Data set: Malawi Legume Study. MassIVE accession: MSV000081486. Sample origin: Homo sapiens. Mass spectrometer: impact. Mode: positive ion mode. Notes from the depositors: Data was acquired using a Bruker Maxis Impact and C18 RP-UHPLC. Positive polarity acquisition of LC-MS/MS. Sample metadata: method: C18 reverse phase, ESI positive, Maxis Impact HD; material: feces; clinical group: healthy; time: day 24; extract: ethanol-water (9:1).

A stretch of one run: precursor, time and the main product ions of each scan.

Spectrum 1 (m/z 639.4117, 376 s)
639.405 100
553.306 12
279.936 7
473.035 6
596.300 6
90.063 6
602.051 6
628.106 6
414.150 6
183.101 5
551.549 5
616.025 5
191.000 5
475.230 5
287.134 5
571.317 5
593.463 5
391.215 5
554.305 5
608.409 5
210.946 4
375.951 4
490.353 4
555.298 4
214.116 4
331.221 4
405.722 4
477.224 4
214.880 4
306.914 4
328.120 4
574.879 4
578.194 4
463.731 4
539.295 4
329.178 4

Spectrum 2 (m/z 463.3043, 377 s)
463.302 100
292.302 13
323.259 6
174.141 6
437.905 5
148.122 5
121.104 5
280.084 5
319.234 5
343.298 5
429.367 5
126.088 4
371.197 4
202.167 4
218.905 4
339.267 4
367.939 4
196.899 4
195.028 4
229.075 4
325.271 4
380.227 4
174.105 4
311.312 4
363.269 4
364.977 4
419.216 4
165.092 4
232.922 4
235.005 4
332.225 4
392.229 4
149.097 3
283.168 3
442.191 3
445.361 3

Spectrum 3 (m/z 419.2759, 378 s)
419.276 100
339.221 9
371.223 9
331.215 7
357.218 7
321.201 6
104.067 6
268.138 6
183.027 5
317.066 5
212.145 5
112.046 5
182.067 5
340.219 5
83.089 5
340.303 5
196.924 5
365.442 5
184.079 4
346.330 4
417.264 4
99.046 4
270.165 4
375.240 4
344.196 4
347.087 4
210.957 3
363.251 3
417.356 3

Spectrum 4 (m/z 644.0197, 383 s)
644.011 100
641.009 18
641.418 17
317.067 16
640.493 14
635.026 12
491.265 12
600.843 12
98.989 11
257.160 10
316.191 10
565.041 10
464.368 10
341.288 9
613.063 9
593.116 9
324.891 8
368.390 8
370.910 8
396.754 8
400.181 8
427.004 8
468.252 8
477.127 8
313.276 7
379.241 7
477.453 7
477.816 7
626.466 7
472.816 7
570.184 7
604.793 7
175.035 7
194.076 7
371.185 7
367.269 6

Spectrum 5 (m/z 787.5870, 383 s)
184.074 100
185.077 4
125.001 3
186.078 3
184.107 2
187.089 2
198.967 1
486.266 1
91.079 1
559.272 1
646.711 1
717.752 1
785.081 1
420.286 1
784.636 1
289.154 1
433.099 1

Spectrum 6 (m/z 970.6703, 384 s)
970.666 100
264.272 30
476.929 19
924.563 17
634.241 16
636.369 15
187.148 15
337.107 15
576.508 15
480.825 14
951.461 14
234.844 14
389.842 14
786.169 14
846.716 14
967.711 14
180.982 13
889.901 13
951.014 13
162.113 12
215.992 12
600.530 12
360.834 12
846.025 12
954.350 12
350.128 11
384.910 11
470.016 11
570.855 11
641.083 11
760.361 11
161.130 10
300.033 10
368.185 10
490.378 10
537.242 10

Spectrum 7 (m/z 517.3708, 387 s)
517.377 100
184.074 39
168.986 12
239.246 12
343.221 11
417.252 10
337.192 10
104.109 10
165.091 10
228.978 10
473.285 9
488.295 9
423.194 9
112.990 8
308.275 8
313.268 8
341.256 8
387.265 8
397.189 8
464.342 8
103.123 8
426.278 8
328.205 7
515.231 7
146.984 7
514.320 7
337.100 7
436.779 7
475.238 7
477.241 7
154.938 6
321.317 6
400.281 6
495.650 6
125.087 6
214.106 6

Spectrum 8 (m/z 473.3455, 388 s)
473.350 100
299.254 19
471.326 13
300.263 13
409.275 8
229.028 7
412.790 7
259.992 6
329.186 6
382.033 6
135.116 6
271.303 6
308.155 5
451.122 5
285.106 5
343.167 5
378.669 5
451.180 5
395.294 5
177.016 4
214.162 4
271.329 4
220.947 4
236.926 4
331.008 4
459.090 4
453.367 4

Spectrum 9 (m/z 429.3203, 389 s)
429.318 100
231.039 10
97.103 9
124.119 8
103.036 8
157.104 8
165.090 8
255.207 8
427.362 7
380.895 7
159.007 7
95.083 6
97.031 6
105.070 6
358.166 6
369.168 6
277.088 6
303.191 6
369.312 6
377.225 5
105.036 5
255.128 5
267.272 5
356.933 5
381.318 5
401.251 5
151.091 5
229.122 5
119.087 4
408.293 4
238.012 4
386.855 4
426.344 4
221.143 4
339.225 4
427.224 4

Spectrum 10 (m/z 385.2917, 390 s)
385.293 100
324.327 15
191.055 9
365.247 9
187.136 9
194.093 9
246.915 9
279.921 8
130.057 8
136.118 8
322.129 8
357.000 8
207.172 7
383.010 7
383.341 7
228.132 6
263.180 6
339.230 6
262.248 6
278.971 6
147.114 5
290.007 5
168.854 5
340.149 5
355.234 5
80.949 5
204.024 5
341.135 5

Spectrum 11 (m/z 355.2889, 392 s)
355.286 100
298.143 9
117.079 8
285.135 8
349.299 8
295.147 7
83.022 7
97.101 6
101.042 6
187.152 6
164.949 6
87.028 6
295.073 6
321.093 6
107.053 6
195.174 6
330.876 6
221.032 5
331.312 5
332.310 5
353.175 5
263.217 5

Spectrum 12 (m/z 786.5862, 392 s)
184.074 100
125.001 5
185.075 2
186.077 2
784.541 1
146.986 1
782.608 1
138.050 1
155.187 1
503.292 1
203.011 1
310.155 1
662.886 1
782.570 1
228.975 1
725.944 1

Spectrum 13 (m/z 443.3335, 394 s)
443.337 100
165.092 12
299.234 11
151.079 6
372.239 6
240.942 6
396.687 6
329.141 6
341.241 6
387.889 6
173.023 6
162.024 5
183.007 5
274.226 5
333.880 5
366.315 5
386.123 5
367.956 5
149.005 5
229.047 5
238.036 5
413.783 5
440.310 5
155.010 4
195.147 4
441.209 4
339.212 4
340.331 4
376.969 4
175.151 4
228.982 4
252.051 4
335.275 4
401.060 4
435.788 4
268.121 4

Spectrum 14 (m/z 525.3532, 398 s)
525.355 100
184.074 66
341.301 39
339.286 31
342.305 22
125.002 15
421.271 15
88.040 15
173.020 13
340.295 12
354.307 10
380.274 8
104.111 8
117.092 8
185.093 7
106.052 6
258.117 6
522.348 6
350.306 5
390.251 5
494.538 5
508.333 5
285.277 5
277.087 5
509.408 5
133.085 4
168.007 4
174.023 4
467.245 4
134.089 4
247.167 4
399.776 4
402.704 4
404.287 4
354.274 4
509.308 4

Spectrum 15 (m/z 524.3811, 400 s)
184.072 100
341.306 38
339.285 20
421.270 8
173.022 7
332.232 6
506.373 6
479.372 6
340.291 6
323.159 6
106.049 5
98.983 5
327.200 5
385.280 5
465.115 5
133.091 5
167.985 5
267.283 5
296.992 5
464.342 5
508.304 5
319.787 4
346.163 4
355.297 4
125.097 4
147.087 4
254.244 4
337.109 4
156.074 4
171.014 4
221.152 4
435.125 4
522.357 4
81.071 4
245.185 4
191.024 4

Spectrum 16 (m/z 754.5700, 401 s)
184.074 100
614.576 22
363.285 15
752.547 13
613.565 10
338.273 8
500.756 8
389.305 8
688.285 8
643.922 7
697.495 7
164.009 7
197.213 7
361.271 7
392.282 7
525.786 7
726.770 7
307.306 6
364.820 6
431.190 6
155.075 6
328.888 6
485.326 6
613.519 6
615.579 6
752.589 6
313.276 6
373.059 6
576.453 6
614.535 6
694.532 6
696.553 6
752.444 6
97.101 5
365.270 5
577.863 5

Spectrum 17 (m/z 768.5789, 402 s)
184.073 100
709.526 5
125.001 4
766.581 4
631.567 3
766.544 3
86.100 3
164.007 3
563.537 3
710.526 3
722.188 2
392.236 2
185.078 2
292.134 2
679.205 2
549.613 2
765.080 2
766.051 2
323.082 2
561.536 2
111.115 1
146.962 1
177.127 1
199.076 1
519.946 1
748.884 1
584.522 1
132.100 1
146.980 1
337.204 1
135.116 1
297.121 1
339.069 1
440.727 1
530.942 1
151.106 1

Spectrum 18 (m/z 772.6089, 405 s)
184.073 100
770.610 16
768.592 9
185.077 6
769.597 6
125.002 3
146.985 3
769.543 3
632.570 2
186.073 2
631.566 2
585.533 2
710.538 2
606.573 1
166.058 1
709.548 1
630.513 1
183.820 1
256.109 1
617.336 1
524.287 1
709.511 1

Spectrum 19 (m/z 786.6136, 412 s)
184.074 100
786.603 29
185.077 7
124.999 2
784.587 2
782.571 1
486.261 1

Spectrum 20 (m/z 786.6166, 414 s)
184.074 100
185.076 7
125.000 5
783.585 2
359.867 2
184.025 1
146.985 1
179.100 1
784.581 1
599.513 1

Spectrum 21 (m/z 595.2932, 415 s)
595.290 100
447.219 15
535.278 13
448.214 7
211.122 7
521.236 6
593.334 6
536.278 6
344.162 6
168.113 5
433.231 5
384.215 5
385.182 5
418.192 5
402.150 5
579.263 5
493.239 4
592.356 4
392.766 4
459.239 4
521.162 4
592.673 4
555.004 4
592.269 4
478.228 4
346.171 4
450.239 4
205.030 4
417.164 4
419.183 4
430.795 4
300.158 3
198.966 3
337.253 3
422.029 3
254.844 3

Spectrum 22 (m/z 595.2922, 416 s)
595.294 100
447.210 8
535.265 7
593.594 6
355.719 6
536.289 5
462.247 5
461.239 5
396.762 4
592.386 4
181.104 4
393.795 4
544.861 4
572.842 4
172.112 4
508.264 4
281.146 4
337.108 4
349.226 4
433.206 4
469.257 3
527.253 3
507.223 3
514.944 3
520.248 3
522.253 3
581.271 3
307.211 3
456.163 3
198.969 3
432.187 3
474.234 3
503.176 3
329.069 3
405.205 3
506.347 3

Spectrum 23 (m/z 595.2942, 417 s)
535.268 100
433.206 76
447.210 70
220.043 66
491.204 54
567.571 54
398.295 51
440.160 49
461.244 49
149.131 46
459.131 46
466.020 46
593.361 46
91.061 45
224.124 45
272.116 45
278.081 45
274.083 42
310.297 42
505.232 40
184.074 39
271.109 39
411.394 39
448.235 39
507.236 39
164.929 37
339.926 37
160.947 36
536.286 36
193.069 34
580.376 34
492.205 33
494.276 33
590.307 33
162.116 31
451.235 31

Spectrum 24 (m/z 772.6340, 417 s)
184.074 100
772.623 25
770.596 5
185.075 5
769.599 4
768.586 4
125.000 4
631.565 2
710.522 1
86.097 1

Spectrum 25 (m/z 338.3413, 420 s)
338.346 100
303.308 19
277.786 17
128.109 16
218.872 12
336.300 12
111.074 11
188.859 11
153.171 10
211.201 10
322.316 10
212.195 9
318.245 9
129.107 9
184.073 9
221.148 9
279.130 9
291.205 8
309.156 8
318.042 8
180.187 8

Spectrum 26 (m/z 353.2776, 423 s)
351.226 100
188.050 54
338.350 53
85.066 44
203.183 37
113.081 30
131.084 29
147.085 29
193.196 29
264.238 29
293.284 29
99.064 27
330.875 27
351.103 27
264.268 26
296.257 26
325.316 26
303.301 23

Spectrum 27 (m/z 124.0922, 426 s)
116.972 100
108.052 86

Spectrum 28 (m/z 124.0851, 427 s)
124.088 100
83.061 7
96.054 4

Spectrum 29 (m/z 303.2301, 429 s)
303.229 100
204.168 9
144.100 8
290.017 7
161.133 7
91.054 6
111.041 6
177.162 6
221.190 5
293.144 5
244.956 4

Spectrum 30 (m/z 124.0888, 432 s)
124.086 100
116.975 5

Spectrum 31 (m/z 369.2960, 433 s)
369.297 100
352.287 11
349.102 10
367.308 10
121.102 9
178.076 9
335.187 8
349.185 8
118.075 7
341.314 7
351.292 7
254.987 7
309.175 7
185.886 6
345.175 6
164.926 6
329.177 6
351.259 6
271.142 5
315.161 5
367.257 5
191.176 5

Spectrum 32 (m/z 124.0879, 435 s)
124.088 100
83.061 11

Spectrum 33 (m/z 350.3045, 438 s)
350.301 100
205.122 10
121.102 10
329.877 8
346.023 8
232.174 8
264.272 7
347.260 6
344.901 5
305.974 5

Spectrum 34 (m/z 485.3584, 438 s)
485.361 100
313.278 40
314.283 18
478.851 6
365.295 6
415.944 6
420.304 6
467.267 6
98.987 5
144.015 5
173.022 5
247.059 5
86.097 5
313.367 5
482.331 5
216.924 4
470.406 4
279.689 4
312.722 4
393.176 4
465.220 4
314.191 4
446.285 4
181.098 4
341.277 4
198.062 3
469.366 3

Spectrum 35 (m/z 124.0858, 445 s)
124.087 100
115.963 11

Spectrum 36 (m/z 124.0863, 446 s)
124.087 100
123.093 15

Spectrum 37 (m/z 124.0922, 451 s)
116.970 100
107.061 69
99.948 66
115.963 59

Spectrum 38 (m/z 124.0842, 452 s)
124.087 100
83.060 17
96.045 10
115.966 7

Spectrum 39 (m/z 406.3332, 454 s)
406.330 100
360.331 24
339.213 16
357.227 12
184.072 9
339.243 9
173.026 8
399.337 8
170.918 7
387.755 7
253.222 7
83.081 7
362.330 6
301.064 6
364.812 6
394.302 6
336.272 5
122.017 5
361.317 5
363.214 5

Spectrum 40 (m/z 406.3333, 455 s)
406.328 100
185.060 12
184.072 11
337.109 11
360.330 11
271.134 10
360.314 9
192.940 8
307.242 8
135.003 7
107.969 6
338.213 6
216.942 6
313.976 5
266.180 5
313.202 5
83.086 5
297.188 5
